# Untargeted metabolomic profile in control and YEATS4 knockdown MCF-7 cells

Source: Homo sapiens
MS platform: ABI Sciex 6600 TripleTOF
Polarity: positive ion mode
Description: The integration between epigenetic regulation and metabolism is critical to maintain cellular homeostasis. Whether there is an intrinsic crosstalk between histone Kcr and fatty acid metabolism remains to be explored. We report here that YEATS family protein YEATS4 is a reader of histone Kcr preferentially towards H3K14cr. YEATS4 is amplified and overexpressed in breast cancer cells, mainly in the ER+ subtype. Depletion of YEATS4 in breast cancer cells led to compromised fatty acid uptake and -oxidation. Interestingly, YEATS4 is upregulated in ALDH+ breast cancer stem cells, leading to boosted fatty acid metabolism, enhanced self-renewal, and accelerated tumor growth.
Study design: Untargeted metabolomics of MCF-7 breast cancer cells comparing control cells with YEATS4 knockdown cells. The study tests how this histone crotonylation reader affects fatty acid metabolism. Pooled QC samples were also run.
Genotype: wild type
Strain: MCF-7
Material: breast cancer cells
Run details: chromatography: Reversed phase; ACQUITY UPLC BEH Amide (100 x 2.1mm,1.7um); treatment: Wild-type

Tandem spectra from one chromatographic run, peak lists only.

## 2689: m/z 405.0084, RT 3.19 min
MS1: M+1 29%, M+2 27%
mz           Rel. Int.
-------------------------
51.9905      33
78.0856      33
85.0315      33
98.9762      33
104.9989     33
109.0405     33
161.1431     33
169.1340     33
192.1281     33
192.9217     33
220.0299     33
256.0901     33
256.9702     100
271.0630     33
281.1178     33
300.9326     33
323.2413     33
344.9602     33

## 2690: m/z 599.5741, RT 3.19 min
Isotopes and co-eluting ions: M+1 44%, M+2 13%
mz           Rel. Int.
-------------------------
48.9615      15
55.0635      15
80.9705      15
88.9691      15
104.9960     15
160.8703     15
167.9372     15
171.0770     15
192.1086     15
263.7253     15
266.9394     15
311.1475     15
325.1214     15
332.2119     15
352.7482     15
363.3960     15
375.9467     15
599.5747     100

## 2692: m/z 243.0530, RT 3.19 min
mz           Rel. Int.
-------------------------
41.9403      33
54.9884      33
68.9827      33
85.0807      33
98.9831      100
100.9870     67
102.9596     33
106.0354     33
109.1035     33
111.0617     33
112.0636     33
119.9287     33
124.0153     33
131.0920     33
142.0376     33
146.9568     33
154.9350     33
160.1117     33

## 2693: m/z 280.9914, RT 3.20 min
mz           Rel. Int.
-------------------------
56.9333      25
57.0733      25
59.0145      25
62.9394      25
96.8720      25
98.9803      50
102.0632     25
124.9938     25
126.0566     25
136.0719     50
137.1165     25
142.9570     25
146.9620     25
149.0324     25
150.0274     75
151.0361     100
180.9636     50
198.9866     50

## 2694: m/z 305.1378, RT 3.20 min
mz           Rel. Int.
-------------------------
46.0673      100
73.1057      50
91.8756      50
103.9144     50
104.9787     50
128.1480     50
139.1664     50
143.0259     50
151.0050     50
152.0378     50
160.9682     50
178.9012     50
179.0554     50
209.2540     50
217.2183     50
220.9919     50
225.8358     50
240.2534     50

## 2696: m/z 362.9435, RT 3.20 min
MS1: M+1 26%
mz           Rel. Int.
-------------------------
40.0428      20
73.9082      40
82.9911      20
98.9775      60
104.9960     20
147.0881     20
158.0096     20
160.9504     20
172.9403     20
173.9509     20
185.2117     20
187.1004     20
197.1945     20
198.9906     20
204.9462     40
236.9451     40
256.9791     100
349.6534     40

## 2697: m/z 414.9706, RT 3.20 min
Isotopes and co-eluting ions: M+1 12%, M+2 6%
mz           Rel. Int.
-------------------------
60.0565      4
64.0380      4
78.9460      4
98.9775      8
114.0105     8
114.8569     4
118.0706     4
134.0402     4
139.9833     4
150.1806     4
182.8629     4
185.1333     4
194.9826     4
198.9826     4
256.1845     8
256.9769     100
261.7524     8
274.9919     8

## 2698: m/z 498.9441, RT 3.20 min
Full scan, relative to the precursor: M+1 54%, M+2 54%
mz           Rel. Int.
-------------------------
48.0347      50
155.0784     25
165.9614     25
179.2303     25
187.8104     25
192.0033     25
204.9724     25
206.8074     25
215.0633     25
215.8245     25
256.9791     75
258.9700     50
286.9369     50
372.9551     50
394.9445     50
396.9300     50
412.9415     100
454.9578     50

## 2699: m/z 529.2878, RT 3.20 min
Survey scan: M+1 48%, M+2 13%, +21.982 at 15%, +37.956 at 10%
mz           Rel. Int.
-------------------------
86.1079      30
120.0842     76
122.9829     15
126.9259     15
127.0574     15
136.0768     15
138.0628     15
139.8952     15
176.8656     15
181.0657     15
182.0940     15
207.1269     30
224.1347     15
235.1206     46
245.0983     15
248.8551     15
329.1603     100
330.1963     30

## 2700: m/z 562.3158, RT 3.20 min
mz           Rel. Int.
-------------------------
130.0755     50
133.0933     50
138.0908     50
140.8209     50
148.1313     50
187.1004     50
190.9648     50
207.9428     50
215.9174     50
231.9721     50
238.7549     50
239.1524     50
265.8886     50
269.1504     50
276.1514     50
356.1718     100
445.3122     100
471.4049     100

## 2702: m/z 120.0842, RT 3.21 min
mz           Rel. Int.
-------------------------
43.0193      43
45.9043      43
50.9851      43
55.0322      43
56.0513      43
57.0415      50
58.0672      100
60.0827      43
60.8904      50
61.9477      43
62.8859      43
63.9312      43
65.9675      43
67.0184      43
71.0417      43
72.0187      43
102.0987     100
103.0452     50

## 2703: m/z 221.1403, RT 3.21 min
mz           Rel. Int.
-------------------------
56.0502      100
58.0661      33
59.0436      33
62.9852      67
93.0607      33
95.0602      33
103.9201     33
120.0611     33
121.0456     33
123.8354     33
127.1699     33
128.8968     33
138.0545     33
157.0818     67
165.0358     33
167.8825     29
178.1276     33
218.2137     33

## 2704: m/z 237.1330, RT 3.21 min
mz           Rel. Int.
-------------------------
46.9769      7
68.0416      8
74.0992      8
93.0716      8
95.9984      8
103.0566     8
107.0624     8
108.0477     23
120.0842     100
124.0701     8
125.0771     87
149.1079     8
151.0948     8
170.1572     7
171.1320     7
200.2554     8
204.9985     8
214.0690     8

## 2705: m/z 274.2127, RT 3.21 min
mz           Rel. Int.
-------------------------
60.0827      5
85.0289      100
95.0890      4
144.1086     4

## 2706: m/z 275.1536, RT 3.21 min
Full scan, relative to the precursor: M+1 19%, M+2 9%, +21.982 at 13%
mz           Rel. Int.
-------------------------
58.0382      8
58.9972      8
60.0849      8
67.0541      8
69.0703      8
76.0241      8
81.0704      8
85.0289      100
86.0075      21
93.0757      8
97.0090      17
98.9789      21
109.1035     21
132.0157     13
135.0819     17
154.1296     21
195.0944     13
212.1201     21

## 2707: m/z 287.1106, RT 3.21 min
mz           Rel. Int.
-------------------------
50.0661      25
60.0587      25
68.0555      25
95.8621      25
111.0454     25
112.0502     100
113.0507     50
123.9981     25
128.9351     25
138.1751     25
140.0365     25
155.1187     25
166.0212     50
169.8988     25
175.0053     25
180.2327     25
198.9410     25
212.1242     50

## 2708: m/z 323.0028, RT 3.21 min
mz           Rel. Int.
-------------------------
73.0769      4
98.9761      33
104.9960     4
113.9610     4
123.0687     4
144.0816     4
149.0787     4
176.0144     4
233.0200     4
240.9946     100
246.1665     4
248.0753     4
259.0153     8
259.1306     4
259.8279     4
268.8300     4
282.3513     4
305.2041     4

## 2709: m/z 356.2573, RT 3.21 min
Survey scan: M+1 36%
mz           Rel. Int.
-------------------------
46.0653      7
85.0341      13
89.0619      7
98.9803      20
113.0850     7
160.9807     7
186.0389     7
192.1358     7
197.1649     7
205.1394     7
221.7865     7
224.8401     7
226.7766     7
238.9352     7
240.9946     26
256.9746     100
287.9066     13
319.0479     13

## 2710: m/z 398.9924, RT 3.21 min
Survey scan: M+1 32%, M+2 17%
mz           Rel. Int.
-------------------------
63.0811      20
71.0938      20
111.0513     40
129.0533     20
132.9101     20
142.0963     20
146.1623     20
149.0272     20
159.0749     20
176.1207     20
177.9120     20
180.9863     40
183.0606     20
184.8618     20
256.9769     100
340.9287     40
341.9207     40
382.2675     40

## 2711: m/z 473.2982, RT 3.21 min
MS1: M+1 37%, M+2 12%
mz           Rel. Int.
-------------------------
70.0690      40
104.0591     20
151.0534     20
167.9644     20
172.0580     20
183.1613     40
211.1571     100
256.9724     60
263.1595     20
298.8831     20
335.0714     20
342.1988     20
349.1175     20
356.9945     20
376.2300     20
386.9031     20
390.9301     20
422.2839     20

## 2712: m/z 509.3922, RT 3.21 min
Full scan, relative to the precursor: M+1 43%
mz           Rel. Int.
-------------------------
44.9109      20
73.9154      20
85.0108      20
105.0809     40
174.1048     20
184.0831     100
205.8929     20
250.2449     20
305.0249     20
307.7604     20
329.1373     17
329.8031     17
330.9782     17
350.8896     17
358.1585     17
381.2131     20
429.9950     20
494.6739     20

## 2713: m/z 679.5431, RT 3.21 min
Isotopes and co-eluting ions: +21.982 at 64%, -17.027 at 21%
mz           Rel. Int.
-------------------------
85.0185      25
103.0794     25
108.0491     25
130.9987     25
133.1079     25
134.0239     25
146.1334     25
154.8300     25
184.0812     75
274.9034     25
337.2874     25
356.2593     25
413.9646     25
426.9144     50
432.4698     25
496.2286     25
512.1451     25
679.5530     100

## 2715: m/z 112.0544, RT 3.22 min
mz           Rel. Int.
-------------------------
40.0197      9
42.0378      9
42.9603      4
50.9329      4
52.0178      9
55.8904      4
56.0134      4
67.0299      18
68.0149      18
69.0469      18
70.0419      4
82.0527      9
83.0500      9
84.0636      4
85.0729      4
87.9842      9
94.0435      18
95.0259      100

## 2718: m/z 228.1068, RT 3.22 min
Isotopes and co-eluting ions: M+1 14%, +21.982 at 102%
mz           Rel. Int.
-------------------------
94.0421      2
95.0287      7
98.9817      2
112.0532     100

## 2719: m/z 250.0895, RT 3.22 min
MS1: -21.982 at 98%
mz           Rel. Int.
-------------------------
43.0193      40
49.9498      17
52.9433      17
53.0763      17
59.0501      40
65.9858      20
95.0259      20
101.0660     40
112.0561     100
112.9251     20
119.0499     20
122.0883     20
134.0385     100
168.0426     20
179.9044     20
191.7891     20
207.1531     20
232.0961     20

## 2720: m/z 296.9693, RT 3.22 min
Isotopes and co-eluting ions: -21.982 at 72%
mz           Rel. Int.
-------------------------
43.9144      14
87.0455      14
119.0852     14
123.0546     14
135.8621     14
154.9384     27
156.9355     14
169.0535     14
172.9550     27
194.1806     12
194.9314     12
196.9538     68
214.9664     100
225.0802     14
236.7287     14
237.9932     14
266.0146     27
281.0727     14

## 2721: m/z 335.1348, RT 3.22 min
mz           Rel. Int.
-------------------------
59.0501      33
111.9966     33
193.9124     33
196.9439     33
221.7864     33
234.2228     29
234.7586     29
234.9072     29
241.8680     29
242.1937     29
276.2213     33
288.8229     33
289.0427     33
291.8593     33
296.6931     33
303.8404     33
316.9476     33
335.1355     100

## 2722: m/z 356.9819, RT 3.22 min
mz           Rel. Int.
-------------------------
92.0629      50
98.9803      50
105.0391     50
115.0377     100
149.9791     50
181.0580     50
195.1473     100
197.9688     50
202.0971     50
214.9705     100
229.8577     50
254.8948     50
255.9572     50
256.9880     100
257.9825     100
265.0230     50
268.1643     50
335.1278     100

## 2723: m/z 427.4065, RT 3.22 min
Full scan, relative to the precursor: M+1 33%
mz           Rel. Int.
-------------------------
60.0837      33
72.0843      67
83.9889      67
86.9262      33
114.1035     33
120.8492     33
125.0472     33
144.1102     33
161.1411     67
180.8557     33
182.8305     33
240.9836     33
254.8724     33
337.0189     33
338.3437     33
366.8517     33
369.8700     67
410.3751     100

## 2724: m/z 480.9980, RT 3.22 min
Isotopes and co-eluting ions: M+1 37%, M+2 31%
mz           Rel. Int.
-------------------------
46.9461      50
110.8529     50
173.9526     50
256.9857     50
274.9964     50
278.9726     50
293.8676     50
334.2768     50
338.9696     100
340.2982     50
354.9129     50
362.8841     50
376.8898     50
396.1154     50
399.0073     50
410.3864     50
412.1392     50
414.7024     50

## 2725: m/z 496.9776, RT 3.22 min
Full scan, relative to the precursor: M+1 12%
mz           Rel. Int.
-------------------------
115.8455     16
119.0423     16
180.9956     16
184.0753     16
213.0974     16
247.2348     16
256.9745     100
280.0534     16
289.7025     16
312.9197     16
338.9773     80
350.8684     16
352.7901     16
356.9572     16
367.9023     16
370.8978     16
389.3533     16
414.9715     48

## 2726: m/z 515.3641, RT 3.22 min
mz           Rel. Int.
-------------------------
76.9028      50
84.0481      50
89.8980      50
112.0487     50
143.0241     100
146.8988     50
148.0098     50
189.1803     50
211.2142     50
213.0913     100
225.8969     50
230.1135     50
231.0952     50
256.9813     50
268.2380     50
282.7764     50
305.8230     50
309.8199     50

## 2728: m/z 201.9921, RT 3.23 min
mz           Rel. Int.
-------------------------
42.9742      43
66.0234      50
71.9519      50
79.0122      50
84.0494      43
86.9773      50
98.9775      50
100.9714     50
102.9696     50
111.0068     50
120.0580     50
126.9892     43
128.1145     43
130.0722     43
132.1367     43
140.0547     50
153.8505     50
161.0894     100

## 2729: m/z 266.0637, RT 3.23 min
mz           Rel. Int.
-------------------------
45.0192      6
59.0501      6
63.0231      6
81.0565      6
82.0413      6
83.0372      6
84.0971      6
87.0415      6
91.0932      6
93.0377      6
93.9590      6
94.0721      11
100.0429     17
136.0636     39
137.0720     23
149.0615     11
150.0600     100
177.8856     11

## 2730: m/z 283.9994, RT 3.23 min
mz           Rel. Int.
-------------------------
43.0037      9
45.0334      17
71.0120      17
73.0288      9
89.0631      9
96.0107      9
98.9817      26
100.0429     17
122.0356     9
124.0152     17
136.0636     100
137.0737     9
150.0686     9
154.9366     9
157.9724     9
164.0424     9
170.9518     9
258.0818     17

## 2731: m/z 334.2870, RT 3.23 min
mz           Rel. Int.
-------------------------
55.9745      33
98.9761      33
122.1101     33
134.8353     33
136.0653     33
147.0812     100
162.1614     33
198.9805     33
217.8981     29
218.0599     29
223.9726     33
232.9340     33
242.2178     67
265.3022     33
266.1406     33
273.0794     33
304.1418     33
317.1202     33

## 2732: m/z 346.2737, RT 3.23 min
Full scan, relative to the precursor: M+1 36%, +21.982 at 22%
mz           Rel. Int.
-------------------------
57.0712      20
85.0302      80
98.9886      100
102.9524     20
104.9959     40
138.9095     20
140.0497     20
156.9707     40
174.9978     20
179.9195     20
187.1522     20
198.9647     20
225.1519     20
226.0152     20
287.9089     20
320.2336     20
321.1875     20
324.3815     20

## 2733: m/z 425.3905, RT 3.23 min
mz           Rel. Int.
-------------------------
83.9464      100
94.0026      100
104.9700     100
144.1102     100
168.0955     100
174.9792     100
228.0120     100
265.0298     86
265.9641     86
273.9231     100
300.8835     100
304.6935     100
315.6978     100
336.3278     100
338.2868     100
357.3210     100
365.3513     100
365.9747     100

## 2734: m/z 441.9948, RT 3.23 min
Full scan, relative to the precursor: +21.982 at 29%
mz           Rel. Int.
-------------------------
49.9061      50
149.0495     50
166.0772     50
173.1288     50
211.1284     50
231.1358     50
250.9589     50
256.9677     100
268.8898     50
272.9610     50
299.9457     50
322.7939     50
356.9890     50
381.9678     50
382.4129     100
384.0719     50
402.3746     50
410.1445     50

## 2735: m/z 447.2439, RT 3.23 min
mz           Rel. Int.
-------------------------
41.0045      50
61.9278      50
71.0855      100
85.1027      50
86.0961      100
124.9906     50
149.0340     50
159.9214     50
160.8933     50
185.1332     50
186.0215     50
192.2019     50
219.0947     50
226.9903     50
274.0417     50
275.1736     50
280.2063     50
285.9521     100

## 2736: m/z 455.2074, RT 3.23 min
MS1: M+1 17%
mz           Rel. Int.
-------------------------
112.0532     100
124.8916     6
126.1370     6
129.9360     6
148.1552     6
149.0821     6
152.8741     6
181.1696     6
192.1844     6
197.2240     6
207.1146     6
208.0988     6
228.1075     11
256.9790     11
312.9346     11
352.9300     11
372.9549     17
396.3252     11

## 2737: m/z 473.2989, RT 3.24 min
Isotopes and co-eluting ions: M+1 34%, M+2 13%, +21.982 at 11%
mz           Rel. Int.
-------------------------
70.0689      34
86.0948      23
104.0634     23
129.9680     11
133.1046     11
141.8651     11
162.9678     11
165.0898     11
169.1430     11
183.1593     34
184.0258     11
200.0764     11
204.8717     11
211.1509     100
256.9745     45
263.1548     23
342.1934     34
426.1073     23

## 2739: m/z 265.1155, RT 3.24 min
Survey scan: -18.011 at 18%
mz           Rel. Int.
-------------------------
82.0311      17
84.0494      3
112.0486     3
120.0856     3
122.0759     9
136.0685     100
148.0645     7
149.0219     3
177.0711     5
178.0749     14
191.1200     3
196.9753     10
204.8595     3
217.0897     5
223.9851     24
229.0933     5
243.7467     3
244.1506     3

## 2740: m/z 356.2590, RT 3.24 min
mz           Rel. Int.
-------------------------
55.0561      13
82.0094      6
85.0301      32
89.0498      6
93.0756      6
98.9760      13
112.0575     6
113.9849     6
117.0207     6
135.1226     13
136.0619     26
150.0565     13
178.0712     13
204.0396     13
214.9662     19
256.9743     100
295.9889     13
297.0585     13

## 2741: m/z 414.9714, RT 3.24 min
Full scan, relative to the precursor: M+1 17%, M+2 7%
mz           Rel. Int.
-------------------------
98.9788      6
120.1026     3
136.0603     3
137.0687     3
140.8524     3
142.9450     3
149.0305     3
154.9365     3
157.1292     3
172.0855     3
183.7798     3
208.8799     3
214.9600     9
215.2404     3
227.9567     3
256.9766     100
274.9869     9
312.9394     6

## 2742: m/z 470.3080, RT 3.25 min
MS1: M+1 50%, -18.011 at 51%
mz           Rel. Int.
-------------------------
62.0583      100
140.0297     50
141.9822     50
148.8144     50
149.0134     50
155.0205     100
158.1473     50
161.1303     50
161.9627     50
162.0772     50
164.0369     50
177.1160     50
192.0966     50
194.8038     50
199.1053     50
256.9653     100
266.3010     100
329.2798     100

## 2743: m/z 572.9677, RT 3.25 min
mz           Rel. Int.
-------------------------
59.0641      30
106.1221     30
172.8865     15
185.9965     15
198.8258     15
202.2509     15
205.2298     15
207.1610     15
224.1744     15
242.9268     15
243.2489     15
246.9055     15
256.9789     46
345.8922     30
414.9655     100
470.9194     46
512.9272     30
572.9688     46

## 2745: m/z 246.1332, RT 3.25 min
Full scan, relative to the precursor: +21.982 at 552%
mz           Rel. Int.
-------------------------
95.9680      50
98.0735      100
103.0622     50
107.0536     50
110.0729     100
117.8492     50
131.0436     50
159.1456     43
160.9021     43
166.0971     43
167.1456     43
171.9270     43
172.0302     43
173.1731     43
175.9490     100
200.1359     50
205.2418     50
230.8708     50

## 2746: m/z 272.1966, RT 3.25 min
mz           Rel. Int.
-------------------------
46.0653      25
59.0630      25
71.8815      50
73.0708      25
75.0299      100
77.0384      25
81.0476      25
83.0909      25
85.0288      75
87.0690      25
98.9746      50
109.9933     25
112.0516     25
112.9206     25
117.0739     25
130.9728     25
136.0668     25
137.0654     25

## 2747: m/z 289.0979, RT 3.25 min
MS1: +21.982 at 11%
mz           Rel. Int.
-------------------------
81.1020      25
85.0275      25
86.0726      25
91.0556      50
98.9634      25
110.0066     50
121.0284     25
136.0800     100
144.1051     25
146.9141     25
164.9255     25
181.1525     25
225.1286     25
225.9771     25
228.9126     25
230.0622     25
246.9165     25
247.1462     25

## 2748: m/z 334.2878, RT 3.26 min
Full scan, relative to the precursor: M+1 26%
mz           Rel. Int.
-------------------------
58.0649      33
70.0701      33
85.0638      33
88.0078      33
91.0583      100
98.9774      67
103.8513     33
112.9490     33
147.0913     33
174.0248     67
175.1892     33
176.0385     33
191.0928     33
203.1433     33
214.9580     33
232.9296     100
242.2133     67
252.7787     33

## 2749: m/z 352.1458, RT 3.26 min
mz           Rel. Int.
-------------------------
60.0467      100
76.9286      50
101.0391     50
102.0900     50
203.1473     50
206.1690     50
224.8967     50
230.0537     50
231.0502     50
247.2125     50
248.3075     50
268.8850     50
274.0137     50
274.1509     50
280.1709     50
291.1106     50
320.0725     50
334.1173     50

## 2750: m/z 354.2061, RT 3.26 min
mz           Rel. Int.
-------------------------
59.0630      81
85.0314      32
86.1052      16
89.0445      16
109.1430     16
130.0689     49
150.0582     100
151.0688     16
152.0844     16
163.0933     32
207.0862     32
218.0702     32
225.0907     32
249.1054     32
285.9067     49
292.1714     32
293.1403     32
312.9245     49

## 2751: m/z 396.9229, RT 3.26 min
mz           Rel. Int.
-------------------------
59.0598      33
70.8853      33
114.9231     33
138.9723     33
159.1084     33
162.9641     33
175.1036     33
180.9842     67
214.9580     33
228.8721     33
256.9721     100
266.0190     33
270.9075     33
295.9961     33
297.0682     33
319.9267     33
330.7631     33
334.9167     33

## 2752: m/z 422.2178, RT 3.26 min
mz           Rel. Int.
-------------------------
128.9079     100
151.0463     100
155.1850     100
179.1041     100
181.9857     100
189.8379     100
223.1256     100
256.9676     100
275.8639     86
276.9855     86
278.8575     86
280.2414     100
294.8801     100
319.9192     100
339.9999     100
363.0767     100
371.8129     100
380.9794     100

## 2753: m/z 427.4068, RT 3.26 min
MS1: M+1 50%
mz           Rel. Int.
-------------------------
72.0842      100
104.9915     33
108.0841     33
144.1101     67
150.8546     33
203.1853     33
244.7483     33
256.1595     33
258.1223     33
301.1662     33
324.3206     33
334.3228     33
338.3461     33
351.2605     33
367.2904     33
382.8663     33
391.1521     67
410.3748     67

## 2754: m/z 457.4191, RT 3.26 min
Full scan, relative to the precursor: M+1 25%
mz           Rel. Int.
-------------------------
63.9952      9
116.0800     9
134.1084     9
137.9322     9
214.9580     17
248.8726     9
253.9576     9
256.9833     17
258.9630     9
312.9394     9
364.6530     9
372.9628     17
374.9631     9
396.9940     9
398.3588     9
410.3805     9
427.4309     9
457.4187     100

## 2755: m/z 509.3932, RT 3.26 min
mz           Rel. Int.
-------------------------
118.1102     20
133.8611     20
136.0636     20
147.1834     20
184.0771     100
193.1108     20
207.0215     20
303.2354     20
322.2813     17
323.2812     17
326.2952     17
329.8461     17
331.0520     20
334.0813     17
383.7330     20
398.3251     20
422.3787     20
457.4097     40

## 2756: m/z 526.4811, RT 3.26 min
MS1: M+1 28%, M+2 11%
mz           Rel. Int.
-------------------------
67.0321      25
80.9489      25
84.8928      25
104.1121     25
127.8855     25
184.0867     50
201.9152     25
217.8897     25
330.9420     25
331.2898     21
385.2045     25
424.2379     25
446.8641     25
451.8929     25
471.1268     25
493.8704     25
508.3890     25
526.4888     100

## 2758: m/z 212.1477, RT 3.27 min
mz           Rel. Int.
-------------------------
40.9802      43
45.0381      50
49.9866      50
89.0592      50
98.0791      100
107.9250     50
118.9120     50
130.0562     43
130.8685     43
131.9059     43
133.8743     43
134.0695     100
137.0688     43
137.9835     43
138.0925     43
139.1515     43
140.0315     43
149.8725     50
